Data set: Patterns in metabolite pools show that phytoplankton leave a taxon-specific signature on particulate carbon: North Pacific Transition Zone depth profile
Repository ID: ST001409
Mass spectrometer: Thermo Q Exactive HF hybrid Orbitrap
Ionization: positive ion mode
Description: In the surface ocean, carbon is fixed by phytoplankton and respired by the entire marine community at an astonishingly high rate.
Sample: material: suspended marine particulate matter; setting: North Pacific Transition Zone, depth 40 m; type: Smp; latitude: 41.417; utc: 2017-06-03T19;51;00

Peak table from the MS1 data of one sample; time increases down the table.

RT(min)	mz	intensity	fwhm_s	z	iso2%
6.96	329.010	2.2e5	20	-	-
6.96	267.088	2.1e5	14	-	-
6.96	269.086	1.2e5	17	-	-
6.96	151.281	9.1e4	5	-	-
6.96	187.119	9.1e4	9	-	-
6.98	232.166	1.9e5	11	-	-
6.98	493.059	1.4e5	20	-	-
6.98	387.154	8.6e4	14	-	-
6.99	134.033	3.5e5	14	-	-
6.99	95.025	2.5e5	110	-	-
6.99	78.083	1.5e5	23	-	-
6.99	104.107	1.2e5	16	-	-
6.99	224.091	1.1e5	8	-	-
6.99	230.060	8.5e4	10	-	-
6.99	356.889	7.2e4	12	-	-
7.01	517.937	1.8e5	9	-	-
7.01	166.073	1.7e5	13	-	-
7.01	237.181	9.9e4	9	-	-
7.01	207.038	6.7e4	6	-	-
7.02	345.121	3.2e5	14	-	-
7.02	294.968	2.1e5	25	-	-
7.02	94.041	1.7e5	9	-	-
7.02	245.076	6.2e4	10	-	-
7.02	385.898	6.1e4	7	-	-
7.04	431.003	2.3e5	29	-	-
7.04	76.126	1.7e5	9	-	-
7.04	135.067	9.6e4	15	-	-
7.04	84.058	7.2e4	7	-	-
7.04	270.121	6.3e4	7	-	-
7.07	168.065	4.0e4	12	-	-
7.08	343.190	2.0e5	24	-	-
7.08	60.082	8.7e4	33	-	-
7.08	138.103	8.3e4	16	-	-
7.08	139.058	7.2e4	14	-	-
7.08	556.209	5.7e4	7	-	-
7.08	91.095	5.3e4	10	-	-
7.08	192.102	5.3e4	9	-	-
7.08	280.121	5.1e4	9	-	-
7.08	215.139	4.6e4	11	-	-
7.08	98.097	4.3e4	10	-	-
7.10	414.989	1.2e5	8	-	-
7.10	105.954	8.6e4	15	-	-
7.10	422.184	7.8e4	15	-	-
7.10	127.050	7.5e4	14	-	-
7.10	180.113	7.2e4	12	-	-
7.10	253.118	6.3e4	16	-	-
7.10	133.099	5.8e4	8	-	-
7.10	416.987	5.6e4	10	-	-
7.10	161.100	4.9e4	13	-	-
7.10	256.166	4.9e4	11	-	-
7.10	215.103	4.1e4	9	-	-
7.11	69.045	1.9e5	21	-	-
7.11	181.170	1.4e5	22	-	-
7.11	163.098	9.3e4	24	-	-
7.11	167.154	6.1e4	12	-	-
7.11	184.108	5.8e4	12	-	-
7.11	202.108	4.9e4	9	-	-
7.11	514.313	4.6e4	10	-	-
7.11	210.113	4.1e4	12	-	-
7.13	63.064	2.5e5	18	-	-
7.13	244.112	1.1e5	12	-	-
7.13	198.124	1.0e5	20	-	-
7.13	165.102	8.5e4	18	-	-
7.13	167.007	6.6e4	14	-	-
7.13	172.181	6.2e4	13	-	-
7.13	150.078	5.7e4	12	-	-
7.13	188.128	5.4e4	8	-	-
7.13	149.071	5.0e4	10	-	-
7.13	285.030	5.0e4	6	-	-
7.13	181.097	4.7e4	12	-	-
7.13	131.163	3.9e4	10	-	-
7.14	235.081	2.0e5	35	-	-
7.14	140.082	1.7e5	18	-	-
7.14	151.087	1.0e5	17	-	-
7.14	173.129	9.5e4	19	-	-
7.14	370.234	7.3e4	19	-	-
7.14	154.072	6.0e4	11	-	-
7.14	170.118	5.8e4	12	-	-
7.14	175.098	5.2e4	13	-	-
7.14	214.065	4.8e4	13	-	-
7.14	243.207	4.5e4	11	-	-
7.14	126.091	4.4e4	7	-	-
7.14	179.118	4.4e4	11	-	-
7.14	194.104	4.2e4	7	-	-
7.14	244.119	3.9e4	12	-	-
7.16	172.116	3.1e5	22	-	-
7.16	89.116	1.4e5	22	-	-
7.16	111.067	1.4e5	15	-	-
7.16	382.083	1.4e5	15	-	-
7.16	148.097	8.2e4	14	-	-
7.16	84.058	7.2e4	10	-	-
7.16	382.201	6.7e4	14	-	-
7.16	75.056	6.6e4	14	-	-
7.16	170.100	5.6e4	10	-	-
7.16	132.077	5.2e4	5	-	-
7.16	227.528	5.1e4	7	-	-
7.16	243.134	4.9e4	13	-	-
7.16	164.118	4.6e4	6	-	-
7.16	169.109	4.1e4	8	-	-
7.16	134.106	3.9e4	12	-	-
7.17	214.099	2.8e5	30	-	-
7.17	130.050	2.3e5	14	-	-
7.17	102.067	1.5e5	16	-	-
7.17	221.898	9.6e4	16	-	-
7.17	150.103	9.1e4	17	-	-
7.17	100.040	5.1e4	13	-	-
7.17	109.102	4.5e4	7	-	-
7.17	114.128	3.9e4	4	-	-
7.19	103.956	2.2e5	18	-	-
7.19	241.155	1.7e5	22	-	-
7.19	127.062	9.7e4	13	-	-
7.19	89.108	8.2e4	22	-	-
7.19	70.066	7.9e4	21	-	-
7.19	163.116	7.8e4	16	-	-
7.19	315.301	7.8e4	22	-	-
7.19	124.076	7.0e4	11	-	-
7.19	157.170	6.0e4	12	-	-
7.19	180.102	5.5e4	14	-	-
7.19	158.081	4.9e4	10	-	-
7.19	191.129	4.5e4	10	-	-
7.19	145.097	4.4e4	7	-	-
7.19	115.095	4.1e4	8	-	-
7.19	339.921	4.1e4	7	-	-
7.19	126.055	3.9e4	5	-	-
7.19	166.109	3.9e4	4	-	-
7.20	219.899	1.0e5	15	-	-
7.20	117.066	8.5e4	15	-	-
7.20	145.979	8.4e4	18	-	-
7.20	384.222	6.8e4	17	-	-
7.20	137.071	6.7e4	12	-	-
7.20	153.102	6.3e4	14	-	-
7.20	147.113	5.6e4	14	-	-
7.20	72.045	5.0e4	8	-	-
7.20	131.082	4.8e4	13	-	-
7.20	187.004	4.7e4	9	-	-
7.20	63.058	4.6e4	8	-	-
7.20	62.982	4.5e4	5	-	-
7.22	257.153	2.2e5	15	-	-
7.22	149.023	1.6e5	14	-	-
7.22	196.108	1.5e5	14	-	-
7.22	86.061	1.3e5	22	-	-
7.22	190.108	1.2e5	17	-	-
7.22	167.045	1.1e5	14	-	-
7.22	373.094	7.3e4	14	-	-
7.22	154.098	7.3e4	12	-	-
7.22	223.977	6.7e4	14	-	-
7.22	91.055	6.5e4	13	-	-
7.22	353.207	6.4e4	13	-	-
7.22	150.113	5.7e4	11	-	-
7.22	152.047	5.7e4	11	-	-
7.22	172.133	5.6e4	14	-	-
7.22	207.018	4.6e4	12	-	-
7.22	158.154	4.1e4	6	-	-
7.23	194.085	3.7e5	17	1	-
7.23	268.014	3.5e5	18	-	-
7.23	339.621	3.4e5	41	-	-
7.23	265.004	3.3e5	18	-	-
7.23	338.342	3.2e5	14	-	-
7.23	282.279	2.4e5	14	-	-
7.23	131.118	2.3e5	17	-	-
7.23	130.967	2.0e5	12	-	-
7.23	215.094	1.8e5	22	-	-
7.23	551.709	1.4e5	24	2	-
7.23	246.145	1.2e5	18	-	-
7.23	139.087	1.1e5	16	-	-
7.23	228.196	1.0e5	18	-	-
7.23	87.056	8.0e4	14	-	-
7.23	142.098	8.0e4	16	-	-
7.23	399.912	8.0e4	14	-	-
7.23	129.077	7.7e4	13	-	-
7.23	243.149	7.1e4	16	-	-
7.23	85.040	5.9e4	14	-	-
7.23	123.056	5.5e4	12	-	-
7.23	634.271	4.9e4	6	-	-
7.23	429.279	4.8e4	11	-	-
7.25	231.134	2.3e5	20	-	-
7.25	147.984	2.1e5	18	-	-
7.25	139.050	8.7e4	15	-	-
7.25	191.093	5.8e4	15	-	-
7.25	211.300	5.6e4	9	-	-
7.25	182.093	5.2e4	11	-	-
7.25	192.113	4.2e4	14	-	-
7.26	118.418	2.9e5	6	-	-
7.26	125.107	2.6e5	23	-	-
7.26	129.066	1.5e5	15	-	-
7.26	149.082	1.0e5	24	-	-
7.26	75.100	1.0e5	21	-	-
7.26	181.108	7.4e4	14	-	-
7.26	231.124	4.6e4	14	-	-
7.28	444.271	2.3e5	19	-	-
7.28	282.120	1.9e5	9	-	-
7.28	551.211	1.6e5	28	1	-
7.28	222.113	1.5e5	23	-	-
7.28	212.033	8.3e4	12	-	-
7.28	105.066	7.1e4	14	-	-
7.28	96.056	6.9e4	14	-	-
7.28	238.915	5.4e4	12	-	-
7.29	250.051	3.1e5	34	-	-
7.29	276.196	2.1e5	19	-	-
7.29	279.890	1.8e5	23	-	-
